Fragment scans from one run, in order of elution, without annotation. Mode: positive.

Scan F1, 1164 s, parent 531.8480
208.882 <28>
226.895 <26>
226.954 <100>
226.979 <26>
262.927 <26>
312.801 <47>
330.810 <33>
336.800 <47>
372.925 <33>
398.896 <29>
399.809 <27>
471.788 <86>
489.813 <59>
491.853 <27>

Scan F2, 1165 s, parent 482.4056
209.887 <16>
226.950 <27>
271.288 <21>
278.893 <27>
283.172 <100>
311.810 <18>
319.901 <16>
325.271 <16>
326.833 <20>
330.822 <16>
343.126 <16>
348.932 <20>
387.989 <21>
469.802 <20>

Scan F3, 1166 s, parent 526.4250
198.952 <12>
226.950 <21>
226.962 <20>
300.893 <10>
323.960 <11>
326.899 <9>
327.199 <100>
327.223 <20>
390.189 <12>
392.948 <10>
411.859 <13>
469.315 <12>
509.406 <15>
523.588 <10>

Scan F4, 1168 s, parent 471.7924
200.951 <100>
208.877 <25>
226.949 <45>
283.177 <22>
290.939 <19>
294.924 <76>
305.920 <19>
308.980 <26>
316.966 <27>
355.904 <22>
363.790 <19>
413.257 <38>
427.919 <19>
428.796 <41>

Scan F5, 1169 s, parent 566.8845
226.951 <100>
267.923 <21>
294.924 <18>
294.928 <24>
294.961 <21>
330.838 <17>
330.842 <22>
362.918 <43>
371.229 <25>
430.843 <31>
430.909 <17>
430.917 <18>
450.885 <17>
498.835 <17>

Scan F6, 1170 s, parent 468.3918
200.946 <22>
204.914 <21>
239.151 <39>
262.921 <23>
262.936 <22>
272.896 <28>
278.803 <25>
283.172 <100>
283.206 <23>
294.913 <19>
330.838 <23>
332.940 <26>
362.910 <25>
451.372 <19>

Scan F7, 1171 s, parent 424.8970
204.953 <10>
218.920 <10>
220.920 <22>
220.933 <74>
226.947 <36>
230.180 <11>
239.151 <67>
245.123 <14>
278.909 <10>
288.922 <100>
310.282 <11>
337.932 <10>
342.851 <10>
379.967 <12>

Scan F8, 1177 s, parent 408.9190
195.122 <100>
197.043 <14>
209.214 <14>
212.950 <15>
226.950 <21>
226.970 <19>
270.866 <13>
272.945 <54>
273.942 <18>
274.893 <15>
280.011 <15>
291.927 <13>
340.147 <16>
380.063 <15>

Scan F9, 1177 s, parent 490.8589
198.955 <31>
220.947 <28>
226.951 <100>
254.965 <17>
272.940 <23>
288.924 <82>
299.256 <19>
314.847 <27>
353.970 <20>
421.909 <26>
465.522 <19>
475.140 <39>
475.853 <18>
476.152 <23>

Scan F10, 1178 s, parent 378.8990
195.123 <29>
200.954 <21>
208.885 <74>
209.881 <21>
218.865 <25>
226.889 <26>
226.900 <26>
226.916 <32>
236.875 <33>
244.995 <28>
251.050 <52>
254.886 <37>
337.973 <100>
348.087 <20>

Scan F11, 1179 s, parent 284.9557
201.066 <82>
208.176 <88>
210.929 <94>
221.097 <94>
225.066 <76>
226.896 <91>
236.126 <97>
237.167 <73>
243.143 <100>
252.096 <88>
256.958 <91>
269.256 <88>
270.272 <82>
270.287 <91>

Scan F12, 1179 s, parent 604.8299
220.930 <44>
226.950 <100>
246.945 <32>
294.923 <20>
300.842 <23>
336.929 <25>
404.913 <19>
432.868 <18>
469.878 <19>
479.844 <24>
494.834 <21>
514.843 <21>
602.409 <20>
603.324 <19>

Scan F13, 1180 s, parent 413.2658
212.066 <12>
220.941 <18>
226.951 <18>
228.974 <13>
259.993 <11>
278.893 <15>
278.904 <21>
306.854 <12>
331.914 <11>
342.885 <11>
345.006 <13>
352.281 <11>
367.071 <11>
413.267 <100>

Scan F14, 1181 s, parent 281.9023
202.050 <32>
206.020 <10>
207.113 <13>
220.065 <10>
220.936 <17>
223.071 <10>
242.966 <12>
250.177 <74>
250.240 <10>
251.185 <10>
257.054 <10>
279.093 <39>
280.098 <100>
280.216 <12>

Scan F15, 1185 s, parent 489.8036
216.927 <30>
220.947 <19>
226.948 <100>
266.941 <19>
270.962 <20>
288.920 <54>
308.118 <20>
310.924 <25>
330.984 <31>
352.922 <23>
382.855 <24>
422.900 <31>
438.992 <20>
475.143 <28>

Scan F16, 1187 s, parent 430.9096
224.944 <14>
226.951 <100>
226.970 <25>
234.927 <11>
285.174 <10>
294.857 <14>
294.871 <28>
310.885 <14>
316.865 <13>
320.929 <10>
331.924 <12>
366.937 <11>
405.870 <10>
429.369 <13>

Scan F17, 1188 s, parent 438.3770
220.970 <7>
232.900 <12>
232.912 <21>
239.151 <100>
240.157 <10>
244.948 <11>
270.954 <10>
292.919 <7>
300.896 <7>
304.889 <9>
304.965 <9>
377.899 <8>
396.760 <7>
396.818 <9>

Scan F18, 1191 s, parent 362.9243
225.057 <21>
225.884 <29>
226.954 <100>
227.909 <20>
233.920 <23>
236.988 <25>
246.835 <21>
258.854 <20>
266.925 <20>
284.160 <32>
294.882 <30>
305.959 <20>
335.221 <23>
349.239 <21>

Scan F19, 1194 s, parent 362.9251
217.981 <13>
222.908 <14>
226.952 <100>
244.911 <28>
250.938 <14>
265.249 <13>
267.035 <13>
278.910 <14>
280.942 <13>
294.877 <22>
303.877 <13>
311.908 <15>
313.036 <13>
361.197 <13>

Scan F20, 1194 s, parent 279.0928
196.002 <2>
201.045 <18>
202.049 <2>
202.944 <2>
213.015 <2>
218.024 <3>
219.056 <15>
226.990 <2>
235.165 <2>
236.036 <4>
236.941 <2>
238.045 <2>
246.121 <2>
279.092 <100>

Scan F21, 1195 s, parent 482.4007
198.956 <24>
200.867 <12>
200.951 <11>
265.150 <20>
278.889 <24>
280.896 <16>
283.173 <100>
283.206 <18>
284.185 <10>
308.876 <10>
359.236 <10>
384.934 <15>
405.782 <11>
423.981 <13>

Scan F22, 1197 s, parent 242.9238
196.133 <10>
201.038 <20>
201.101 <18>
203.079 <22>
208.165 <21>
212.164 <20>
214.239 <9>
222.173 <8>
223.208 <17>
226.080 <20>
226.178 <100>
241.165 <15>
241.230 <24>

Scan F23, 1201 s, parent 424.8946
220.932 <90>
220.963 <21>
222.120 <18>
227.962 <24>
239.150 <89>
266.882 <20>
288.928 <100>
289.937 <19>
309.859 <27>
355.898 <19>
358.152 <23>
371.121 <18>
394.456 <18>
406.862 <21>

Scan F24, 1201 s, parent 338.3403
200.067 <19>
205.157 <20>
209.074 <17>
212.240 <17>
224.906 <17>
226.901 <19>
226.965 <18>
254.965 <17>
278.891 <17>
280.868 <17>
297.955 <18>
305.134 <46>
321.318 <22>
338.342 <100>

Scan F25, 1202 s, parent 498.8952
226.953 <100>
266.894 <7>
267.927 <8>
283.180 <15>
322.955 <12>
328.706 <6>
362.854 <9>
362.868 <6>
362.927 <13>
379.849 <6>
385.823 <6>
428.961 <6>
441.337 <6>
471.793 <6>

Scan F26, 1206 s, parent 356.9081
199.051 <16>
207.091 <14>
220.935 <100>
220.951 <25>
221.938 <14>
222.946 <17>
223.119 <17>
228.964 <14>
255.000 <29>
288.924 <38>
289.177 <15>
289.931 <31>
338.338 <24>
342.070 <17>

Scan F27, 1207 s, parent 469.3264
195.131 <14>
198.959 <18>
239.147 <10>
262.928 <10>
262.942 <15>
268.903 <23>
283.175 <100>
294.915 <13>
330.897 <23>
330.911 <18>
383.934 <10>
413.260 <30>
456.826 <10>
469.321 <59>
